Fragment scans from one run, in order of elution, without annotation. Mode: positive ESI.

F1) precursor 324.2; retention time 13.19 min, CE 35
+++ (30-100%): 268.1 | + (0-10%): 212.0

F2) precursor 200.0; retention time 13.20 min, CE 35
+++ (30-100%): 158.9 | + (0-10%): 176.7

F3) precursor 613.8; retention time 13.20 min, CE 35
+++ (30-100%): 523.9, 411.8

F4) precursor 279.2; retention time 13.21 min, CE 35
+++ (30-100%): 204.8 | ++ (10-30%): 166.7, 149.0, 261.2, 243.1, 238.0 | + (0-10%): 270.1, 235.9, 257.8, 237.1, 99.0, 193.0, 233.3, 95.0, 109.3

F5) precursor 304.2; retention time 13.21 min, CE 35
+++ (30-100%): 286.8, 263.9, 258.9, 227.9 | ++ (10-30%): 280.9, 262.2, 263.0, 287.5, 152.7 | + (0-10%): 285.8, 111.1, 75.7, 236.4, 165.0, 181.5

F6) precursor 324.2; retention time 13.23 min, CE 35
+++ (30-100%): 268.1 | + (0-10%): 212.1

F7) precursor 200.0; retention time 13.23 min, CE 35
+++ (30-100%): 158.9 | + (0-10%): 182.0, 97.9, 172.2, 178.9, 164.1

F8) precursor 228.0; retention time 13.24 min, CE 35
+++ (30-100%): 186.8

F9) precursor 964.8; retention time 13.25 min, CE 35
+++ (30-100%): 942.0, 296.0, 911.2, 770.7

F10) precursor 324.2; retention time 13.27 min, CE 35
+++ (30-100%): 268.3

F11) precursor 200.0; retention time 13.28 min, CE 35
+++ (30-100%): 158.9 | + (0-10%): 182.2

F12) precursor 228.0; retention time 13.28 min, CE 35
+++ (30-100%): 187.0 | + (0-10%): 184.1, 209.2

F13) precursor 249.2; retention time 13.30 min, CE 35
+++ (30-100%): 172.9, 114.7 | ++ (10-30%): 231.0, 175.2, 165.3 | + (0-10%): 203.3, 172.2, 100.8, 117.1, 208.0, 193.1, 161.1, 116.4, 206.8, 219.1, 133.0

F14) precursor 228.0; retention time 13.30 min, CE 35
+++ (30-100%): 187.0 | + (0-10%): 209.5

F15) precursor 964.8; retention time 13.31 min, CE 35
+++ (30-100%): 259.4, 359.3

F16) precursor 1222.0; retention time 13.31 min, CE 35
+++ (30-100%): 1090.1, 989.9, 978.2, 1222.0 | ++ (10-30%): 890.1, 1091.1, 877.9 | + (0-10%): 1089.4, 778.1, 556.2, 979.1, 858.1, 879.3, 958.2, 970.2, 767.0, 980.1, 746.3

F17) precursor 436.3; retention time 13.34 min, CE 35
+++ (30-100%): 391.1 | + (0-10%): 260.6, 419.2

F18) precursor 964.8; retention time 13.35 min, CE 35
+++ (30-100%): 799.8

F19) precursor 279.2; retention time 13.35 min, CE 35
+++ (30-100%): 204.8 | ++ (10-30%): 167.1, 261.0, 149.0 | + (0-10%): 237.9, 233.2, 223.1, 262.0, 207.1, 234.9, 253.0

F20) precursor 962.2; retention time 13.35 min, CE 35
+++ (30-100%): 925.2

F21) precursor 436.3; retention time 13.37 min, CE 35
+++ (30-100%): 391.0 | + (0-10%): 390.4, 417.7, 341.4, 260.7, 418.6

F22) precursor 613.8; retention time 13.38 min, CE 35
+++ (30-100%): 281.3, 586.8 | ++ (10-30%): 596.3

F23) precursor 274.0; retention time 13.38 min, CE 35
+++ (30-100%): 232.8, 238.9, 253.4, 256.0

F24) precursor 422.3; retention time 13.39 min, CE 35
+++ (30-100%): 391.1 | ++ (10-30%): 380.9, 283.4

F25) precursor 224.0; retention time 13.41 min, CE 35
+++ (30-100%): 182.8, 207.2 | ++ (10-30%): 193.3, 206.1, 207.9 | + (0-10%): 177.9, 204.1, 166.1, 205.4

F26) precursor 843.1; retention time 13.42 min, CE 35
+++ (30-100%): 596.2, 801.2, 263.9, 836.0, 788.2

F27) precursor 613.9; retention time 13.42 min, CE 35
+++ (30-100%): 509.2, 604.5, 554.6, 569.1, 445.3, 611.1, 570.9 | ++ (10-30%): 600.9, 521.4

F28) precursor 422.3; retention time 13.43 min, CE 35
+++ (30-100%): 390.8, 402.1, 335.2 | ++ (10-30%): 364.7, 405.1, 391.6, 181.4, 265.3 | + (0-10%): 319.2

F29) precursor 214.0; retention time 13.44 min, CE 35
+++ (30-100%): 172.9

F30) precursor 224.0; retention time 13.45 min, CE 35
+++ (30-100%): 182.9, 207.1 | ++ (10-30%): 177.9 | + (0-10%): 206.0, 125.0, 203.5, 204.1, 200.9, 223.8, 72.7, 195.8, 139.0, 180.0, 209.2

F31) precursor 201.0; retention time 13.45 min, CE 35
+++ (30-100%): 159.8 | + (0-10%): 170.8, 182.9, 177.8

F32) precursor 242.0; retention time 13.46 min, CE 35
+++ (30-100%): 200.8 | ++ (10-30%): 224.0, 232.8, 230.8, 210.1 | + (0-10%): 99.5, 214.2, 121.1, 198.3, 167.2, 212.0

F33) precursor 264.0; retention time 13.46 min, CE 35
+++ (30-100%): 217.9 | ++ (10-30%): 235.7 | + (0-10%): 204.9, 203.9

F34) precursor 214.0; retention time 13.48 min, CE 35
+++ (30-100%): 172.8

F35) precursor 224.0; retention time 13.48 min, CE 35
+++ (30-100%): 182.9, 207.1 | + (0-10%): 201.0, 206.2, 204.1, 208.3, 178.2, 181.8

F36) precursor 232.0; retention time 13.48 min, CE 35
+++ (30-100%): 190.9 | + (0-10%): 189.8, 198.3, 208.8, 187.1, 141.9, 211.4

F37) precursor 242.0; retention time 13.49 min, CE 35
+++ (30-100%): 200.9 | ++ (10-30%): 224.1, 210.0 | + (0-10%): 209.2, 205.0, 125.0, 197.4, 154.2, 225.1, 177.2, 214.0, 184.7, 126.3, 136.1, 218.6, 172.1, 115.0, 133.0

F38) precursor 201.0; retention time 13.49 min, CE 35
+++ (30-100%): 159.9 | ++ (10-30%): 170.9 | + (0-10%): 155.0, 183.0, 168.8

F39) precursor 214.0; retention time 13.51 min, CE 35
+++ (30-100%): 172.8

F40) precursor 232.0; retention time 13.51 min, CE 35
+++ (30-100%): 190.9 | + (0-10%): 208.8, 188.0, 218.5, 141.0, 201.9, 211.4, 214.0

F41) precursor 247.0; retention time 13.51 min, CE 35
+++ (30-100%): 206.0 | ++ (10-30%): 202.8, 228.8, 233.3 | + (0-10%): 224.9, 211.2, 154.8, 224.0, 226.5, 204.9, 234.9, 204.0, 190.8, 99.8, 179.3

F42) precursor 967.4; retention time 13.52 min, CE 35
+++ (30-100%): 908.4, 912.9, 956.0, 945.5, 967.1 | ++ (10-30%): 731.4, 920.7

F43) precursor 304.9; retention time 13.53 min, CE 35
+++ (30-100%): 263.8, 258.9 | ++ (10-30%): 281.6 | + (0-10%): 276.8, 286.9, 296.1

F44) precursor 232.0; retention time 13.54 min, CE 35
+++ (30-100%): 190.9 | ++ (10-30%): 141.9 | + (0-10%): 187.9, 201.9, 223.1, 204.0, 183.0, 211.4, 215.3, 141.1

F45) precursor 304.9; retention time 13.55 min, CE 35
+++ (30-100%): 263.9, 258.9 | ++ (10-30%): 281.8, 276.8 | + (0-10%): 286.8, 263.3

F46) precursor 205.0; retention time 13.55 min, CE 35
+++ (30-100%): 172.8, 158.9 | ++ (10-30%): 132.9, 176.9, 161.0, 187.0 | + (0-10%): 191.9, 87.0, 114.8, 163.7, 109.2, 189.9, 148.9, 178.8

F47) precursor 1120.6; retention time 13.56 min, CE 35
+++ (30-100%): 1065.5, 777.7 | ++ (10-30%): 1086.7, 1061.3, 990.3, 878.2

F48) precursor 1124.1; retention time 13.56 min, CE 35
+++ (30-100%): 416.2, 1035.5, 1124.3, 497.6

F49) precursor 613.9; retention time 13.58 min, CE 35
+++ (30-100%): 573.5, 452.0, 357.3, 454.9 | ++ (10-30%): 228.9

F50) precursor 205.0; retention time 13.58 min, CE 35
+++ (30-100%): 172.9, 159.0 | ++ (10-30%): 132.9, 176.9, 186.3, 161.0, 186.9 | + (0-10%): 135.0, 112.9, 195.5, 181.9, 175.8

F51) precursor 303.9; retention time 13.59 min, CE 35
+++ (30-100%): 262.9 | ++ (10-30%): 280.9 | + (0-10%): 271.9, 245.2, 292.2, 286.8, 286.0, 219.0, 258.8, 295.0, 282.6, 242.9

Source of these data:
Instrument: LTQ-FT (Thermo Fisher Scientific)
Sample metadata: a blank or control run
Data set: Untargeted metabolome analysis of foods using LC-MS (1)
